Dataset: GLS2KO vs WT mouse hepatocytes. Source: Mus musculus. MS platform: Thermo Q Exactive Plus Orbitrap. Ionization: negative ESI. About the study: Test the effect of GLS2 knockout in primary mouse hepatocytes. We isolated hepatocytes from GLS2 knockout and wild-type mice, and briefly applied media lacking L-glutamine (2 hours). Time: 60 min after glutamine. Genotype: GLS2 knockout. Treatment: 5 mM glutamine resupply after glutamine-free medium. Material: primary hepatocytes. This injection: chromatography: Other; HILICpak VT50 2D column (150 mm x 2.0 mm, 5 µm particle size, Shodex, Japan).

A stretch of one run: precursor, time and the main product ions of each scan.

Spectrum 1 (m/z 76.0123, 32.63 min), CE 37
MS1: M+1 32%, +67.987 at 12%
64.394 : 130, 70.741 : 242, 70.745 : 899, 76.012 : 999.

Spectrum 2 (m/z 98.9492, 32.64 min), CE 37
71.235 : 22, 82.954 : 46, 98.949 : 999.

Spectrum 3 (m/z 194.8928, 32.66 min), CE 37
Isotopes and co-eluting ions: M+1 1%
126.905 : 999, 194.893 : 59.

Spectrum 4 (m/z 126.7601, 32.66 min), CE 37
126.905 : 999, 127.049 : 9.

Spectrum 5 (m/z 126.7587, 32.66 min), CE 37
126.905 : 999, 127.052 : 11.

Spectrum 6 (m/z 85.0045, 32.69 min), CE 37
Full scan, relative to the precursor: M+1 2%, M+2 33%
63.970 : 227, 72.546 : 383, 73.051 : 270, 82.204 : 223, 85.005 : 999.

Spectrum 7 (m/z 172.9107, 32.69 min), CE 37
65.044 : 34, 75.009 : 999, 76.970 : 36, 93.941 : 30, 154.948 : 778.

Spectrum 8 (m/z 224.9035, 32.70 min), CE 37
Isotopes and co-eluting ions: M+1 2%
126.905 : 999, 224.904 : 27.

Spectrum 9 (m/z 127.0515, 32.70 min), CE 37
126.905 : 999.

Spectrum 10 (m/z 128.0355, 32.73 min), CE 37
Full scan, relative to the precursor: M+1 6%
70.971 : 456, 80.788 : 61, 94.318 : 61, 98.145 : 63, 98.152 : 77, 117.265 : 57, 128.036 : 999.

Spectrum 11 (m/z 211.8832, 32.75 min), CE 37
71.490 : 58, 72.805 : 83, 111.815 : 54, 126.905 : 999, 127.536 : 58, 137.481 : 55, 166.572 : 59.

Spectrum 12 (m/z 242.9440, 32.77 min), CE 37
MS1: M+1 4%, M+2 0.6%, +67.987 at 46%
118.966 : 180, 127.098 : 28, 146.962 : 567, 147.896 : 26, 174.957 : 999.

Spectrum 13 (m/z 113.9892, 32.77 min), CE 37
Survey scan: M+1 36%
72.536 : 760, 94.101 : 767, 95.311 : 814, 97.311 : 999.

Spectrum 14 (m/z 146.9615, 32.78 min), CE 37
60.571 : 938, 61.458 : 901, 66.499 : 898, 67.205 : 870, 69.511 : 812, 75.497 : 999.

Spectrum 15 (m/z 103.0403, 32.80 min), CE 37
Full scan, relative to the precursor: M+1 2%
59.014 : 999, 66.414 : 935, 88.669 : 852.

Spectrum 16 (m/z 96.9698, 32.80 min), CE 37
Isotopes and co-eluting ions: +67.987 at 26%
56.336 : 73, 58.738 : 70, 58.939 : 70, 68.383 : 77, 78.959 : 999, 81.465 : 71, 81.841 : 87.

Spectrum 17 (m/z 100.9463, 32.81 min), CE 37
70.027 : 11, 72.975 : 17, 84.951 : 17, 100.946 : 999.

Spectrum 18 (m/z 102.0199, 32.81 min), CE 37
68.317 : 137, 70.946 : 999.

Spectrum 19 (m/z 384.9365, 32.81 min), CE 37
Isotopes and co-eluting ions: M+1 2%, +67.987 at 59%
68.000 : 134, 102.390 : 122, 111.493 : 115, 112.986 : 999, 143.905 : 121, 146.384 : 131, 155.762 : 117.

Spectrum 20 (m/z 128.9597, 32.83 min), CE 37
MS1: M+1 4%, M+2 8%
72.394 : 999, 75.959 : 562, 114.426 : 710.

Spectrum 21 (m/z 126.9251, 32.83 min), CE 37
126.905 : 999.

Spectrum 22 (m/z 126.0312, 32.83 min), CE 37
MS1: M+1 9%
50.061 : 839, 79.380 : 836, 83.564 : 850, 85.718 : 989, 87.040 : 972, 104.254 : 999.

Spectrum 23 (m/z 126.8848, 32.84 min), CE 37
126.905 : 999.

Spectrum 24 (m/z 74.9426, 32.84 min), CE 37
72.993 : 999, 74.941 : 81.

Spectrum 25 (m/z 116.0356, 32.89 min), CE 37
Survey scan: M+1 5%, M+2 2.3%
52.182 : 809, 72.541 : 999, 73.345 : 780.

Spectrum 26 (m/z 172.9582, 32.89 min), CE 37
75.009 : 999, 154.948 : 608, 172.959 : 58.

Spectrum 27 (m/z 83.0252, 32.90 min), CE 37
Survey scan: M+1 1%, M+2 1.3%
53.360 : 112, 83.025 : 999.

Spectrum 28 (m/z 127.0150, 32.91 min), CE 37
126.905 : 999, 127.048 : 6.

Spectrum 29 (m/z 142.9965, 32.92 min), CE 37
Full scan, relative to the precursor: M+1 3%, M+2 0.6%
55.769 : 43, 57.928 : 43, 59.244 : 42, 72.106 : 46, 72.109 : 60, 75.009 : 999, 97.600 : 42, 108.184 : 41.

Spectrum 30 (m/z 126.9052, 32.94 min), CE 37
126.905 : 999.

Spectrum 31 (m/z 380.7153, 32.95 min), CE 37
126.905 : 999, 380.715 : 95.

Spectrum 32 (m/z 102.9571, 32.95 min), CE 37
57.034 : 141, 59.014 : 142, 65.163 : 139, 67.281 : 125, 70.761 : 999, 91.577 : 133, 97.382 : 143.

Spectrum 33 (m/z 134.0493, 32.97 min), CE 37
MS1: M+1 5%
69.830 : 39, 72.268 : 106, 92.026 : 60, 107.037 : 337, 108.736 : 47, 130.489 : 43, 134.047 : 999.

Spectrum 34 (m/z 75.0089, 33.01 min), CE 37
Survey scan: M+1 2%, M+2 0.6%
72.993 : 67, 75.009 : 999.

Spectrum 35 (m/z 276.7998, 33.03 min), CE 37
126.905 : 999, 276.800 : 819.

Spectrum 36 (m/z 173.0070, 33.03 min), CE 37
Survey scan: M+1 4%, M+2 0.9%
50.034 : 20, 51.008 : 21, 75.009 : 999, 91.877 : 24, 93.042 : 23, 154.948 : 505.

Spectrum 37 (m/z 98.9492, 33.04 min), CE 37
68.982 : 6, 71.664 : 12, 82.954 : 45, 98.949 : 999.

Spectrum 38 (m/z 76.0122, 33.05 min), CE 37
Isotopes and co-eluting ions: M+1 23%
53.301 : 114, 76.012 : 999.

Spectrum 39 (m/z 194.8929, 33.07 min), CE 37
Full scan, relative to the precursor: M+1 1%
126.905 : 999, 194.893 : 35.

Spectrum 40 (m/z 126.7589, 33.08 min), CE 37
126.905 : 999, 127.050 : 6.

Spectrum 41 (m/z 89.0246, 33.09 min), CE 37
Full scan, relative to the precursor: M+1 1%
53.167 : 133, 53.828 : 133, 60.404 : 150, 65.357 : 164, 70.969 : 999, 73.695 : 144, 87.111 : 186, 89.025 : 759.

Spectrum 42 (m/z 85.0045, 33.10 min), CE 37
55.019 : 611, 57.599 : 551, 61.251 : 605, 62.822 : 543, 66.439 : 538, 76.555 : 570, 85.004 : 999.

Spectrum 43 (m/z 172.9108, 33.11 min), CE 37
62.243 : 24, 75.009 : 999, 80.240 : 27, 154.948 : 491.

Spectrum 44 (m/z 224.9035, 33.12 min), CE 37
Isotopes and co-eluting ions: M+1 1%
126.905 : 999, 224.904 : 29.

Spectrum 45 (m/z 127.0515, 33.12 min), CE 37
126.905 : 999, 127.052 : 7.

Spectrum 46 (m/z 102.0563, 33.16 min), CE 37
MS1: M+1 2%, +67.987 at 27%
72.557 : 912, 75.099 : 539, 102.056 : 999.

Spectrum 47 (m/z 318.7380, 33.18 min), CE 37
65.531 : 28, 68.856 : 21, 72.802 : 29, 72.806 : 31, 73.373 : 26, 90.412 : 30, 93.135 : 28, 126.906 : 290, 171.535 : 25, 213.731 : 29, 285.389 : 35, 318.739 : 999.

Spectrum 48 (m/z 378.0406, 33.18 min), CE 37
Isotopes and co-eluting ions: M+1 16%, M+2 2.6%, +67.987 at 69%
102.056 : 895, 112.986 : 999, 170.043 : 635, 179.157 : 500, 218.907 : 519.

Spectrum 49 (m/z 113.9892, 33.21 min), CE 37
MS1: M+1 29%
55.672 : 999, 65.439 : 931, 72.390 : 986.

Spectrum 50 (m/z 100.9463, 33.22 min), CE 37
68.019 : 16, 72.065 : 40, 84.952 : 39, 100.946 : 999.

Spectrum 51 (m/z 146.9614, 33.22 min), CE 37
72.945 : 999, 83.693 : 708, 88.335 : 599, 93.786 : 686, 104.806 : 739, 118.966 : 712.

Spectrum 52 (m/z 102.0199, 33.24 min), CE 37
69.011 : 684, 73.128 : 999.

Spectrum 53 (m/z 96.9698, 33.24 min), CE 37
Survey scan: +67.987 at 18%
64.714 : 80, 69.819 : 85, 78.959 : 999.

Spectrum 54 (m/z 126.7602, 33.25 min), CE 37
70.947 : 999.

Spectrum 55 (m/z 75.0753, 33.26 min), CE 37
72.993 : 999.

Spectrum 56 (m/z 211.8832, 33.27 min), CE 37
57.926 : 58, 70.525 : 78, 72.411 : 156, 76.142 : 67, 78.426 : 69, 101.334 : 72, 110.171 : 66, 126.905 : 999, 145.374 : 58, 184.347 : 71, 209.231 : 62.

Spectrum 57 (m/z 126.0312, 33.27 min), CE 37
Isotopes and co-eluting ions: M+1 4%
57.515 : 764, 60.589 : 899, 63.509 : 739, 70.498 : 770, 97.317 : 772, 112.226 : 999.

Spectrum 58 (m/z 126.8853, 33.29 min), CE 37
126.905 : 999, 127.049 : 6.

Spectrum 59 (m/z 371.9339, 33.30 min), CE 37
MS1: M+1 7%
50.434 : 31, 56.292 : 37, 65.368 : 32, 85.670 : 37, 103.964 : 40, 105.817 : 33, 112.285 : 33, 117.862 : 32, 126.905 : 999, 139.519 : 37, 168.254 : 36, 247.714 : 38.

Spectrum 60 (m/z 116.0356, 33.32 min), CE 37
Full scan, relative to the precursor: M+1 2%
53.284 : 669, 76.688 : 853, 95.343 : 980, 107.621 : 999, 111.483 : 719.

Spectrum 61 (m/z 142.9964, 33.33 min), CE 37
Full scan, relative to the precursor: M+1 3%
55.457 : 45, 60.798 : 45, 72.415 : 99, 75.009 : 999, 93.158 : 42.

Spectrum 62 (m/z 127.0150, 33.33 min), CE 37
126.905 : 999.

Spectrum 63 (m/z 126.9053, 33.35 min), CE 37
126.905 : 999.

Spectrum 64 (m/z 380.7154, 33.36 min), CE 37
72.398 : 31, 126.905 : 999, 380.715 : 102.

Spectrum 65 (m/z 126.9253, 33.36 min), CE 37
126.905 : 999, 127.050 : 9.

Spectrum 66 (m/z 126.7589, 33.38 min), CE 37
126.905 : 999.

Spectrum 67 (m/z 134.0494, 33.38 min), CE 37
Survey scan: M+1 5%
92.025 : 70, 107.036 : 388, 134.048 : 999.

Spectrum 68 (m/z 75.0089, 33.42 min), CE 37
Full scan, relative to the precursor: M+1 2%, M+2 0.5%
72.993 : 83, 75.009 : 999.

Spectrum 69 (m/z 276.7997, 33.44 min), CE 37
71.461 : 29, 126.905 : 999, 276.800 : 896.

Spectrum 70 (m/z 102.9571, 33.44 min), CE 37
53.953 : 507, 55.456 : 559, 72.138 : 999, 73.610 : 574, 75.661 : 507, 75.744 : 494.

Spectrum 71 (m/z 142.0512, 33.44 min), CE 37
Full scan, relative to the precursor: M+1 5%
58.575 : 926, 62.569 : 821, 66.507 : 878, 67.810 : 895, 98.850 : 831, 118.183 : 999.

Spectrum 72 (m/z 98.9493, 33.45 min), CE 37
58.061 : 6, 72.542 : 10, 82.954 : 35, 98.949 : 999.

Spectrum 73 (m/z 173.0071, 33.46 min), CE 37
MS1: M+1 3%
53.487 : 21, 71.625 : 46, 71.629 : 48, 75.009 : 999, 118.338 : 24, 135.456 : 22, 154.948 : 440.

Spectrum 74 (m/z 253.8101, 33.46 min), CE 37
53.942 : 82, 126.905 : 999, 198.036 : 96, 253.811 : 400.

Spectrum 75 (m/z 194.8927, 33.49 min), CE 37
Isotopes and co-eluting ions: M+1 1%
126.905 : 999, 194.893 : 41.

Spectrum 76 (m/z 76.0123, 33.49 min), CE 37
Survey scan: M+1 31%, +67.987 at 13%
54.397 : 95, 70.248 : 91, 71.268 : 553, 76.012 : 999.

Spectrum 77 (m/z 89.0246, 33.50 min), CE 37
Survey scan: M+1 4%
56.280 : 128, 58.758 : 112, 63.867 : 135, 70.759 : 999, 89.025 : 639.

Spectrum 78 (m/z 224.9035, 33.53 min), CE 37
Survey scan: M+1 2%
126.905 : 999, 224.904 : 27.

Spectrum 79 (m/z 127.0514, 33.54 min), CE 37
126.905 : 999, 127.050 : 10.

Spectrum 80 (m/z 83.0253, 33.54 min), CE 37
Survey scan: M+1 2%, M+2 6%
68.075 : 999.

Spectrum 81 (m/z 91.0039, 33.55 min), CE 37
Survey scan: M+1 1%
51.639 : 873, 63.543 : 835, 68.568 : 999.

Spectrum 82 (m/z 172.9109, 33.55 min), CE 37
75.009 : 999, 95.018 : 28, 154.948 : 643.

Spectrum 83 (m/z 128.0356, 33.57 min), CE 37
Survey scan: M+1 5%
72.369 : 137, 72.373 : 142, 73.110 : 110, 84.875 : 78, 102.624 : 80, 111.887 : 93, 128.036 : 999.

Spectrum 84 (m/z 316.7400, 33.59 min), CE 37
67.451 : 10, 72.804 : 14, 103.353 : 11, 112.986 : 154, 126.905 : 245, 186.361 : 11, 227.696 : 13, 316.740 : 999.

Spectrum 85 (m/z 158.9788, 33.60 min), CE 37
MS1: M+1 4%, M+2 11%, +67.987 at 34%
53.744 : 88, 70.971 : 694, 75.857 : 95, 82.660 : 90, 95.230 : 114, 97.390 : 126, 102.989 : 458, 130.984 : 999, 135.219 : 88.

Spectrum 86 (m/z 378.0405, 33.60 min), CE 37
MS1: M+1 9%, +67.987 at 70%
56.076 : 592, 102.056 : 999, 110.923 : 498, 112.986 : 911, 174.078 : 624, 291.724 : 599, 333.077 : 524.

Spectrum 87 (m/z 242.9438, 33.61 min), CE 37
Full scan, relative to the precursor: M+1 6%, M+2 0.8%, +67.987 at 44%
69.434 : 37, 72.556 : 34, 118.966 : 159, 133.342 : 31, 143.707 : 32, 146.961 : 568, 174.957 : 999, 207.517 : 36.

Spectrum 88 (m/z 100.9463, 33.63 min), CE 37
72.665 : 40, 85.944 : 19, 100.946 : 999.

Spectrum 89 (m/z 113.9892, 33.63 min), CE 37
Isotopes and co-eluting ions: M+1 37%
58.174 : 963, 61.781 : 926, 63.667 : 823, 67.030 : 868, 67.872 : 862, 79.219 : 905, 85.099 : 999, 103.199 : 815.

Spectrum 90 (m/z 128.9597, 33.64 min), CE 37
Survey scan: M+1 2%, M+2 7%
56.967 : 397, 60.072 : 472, 72.065 : 999, 116.099 : 428.

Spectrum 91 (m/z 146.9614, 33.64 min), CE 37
68.006 : 836, 72.946 : 999, 134.743 : 812.
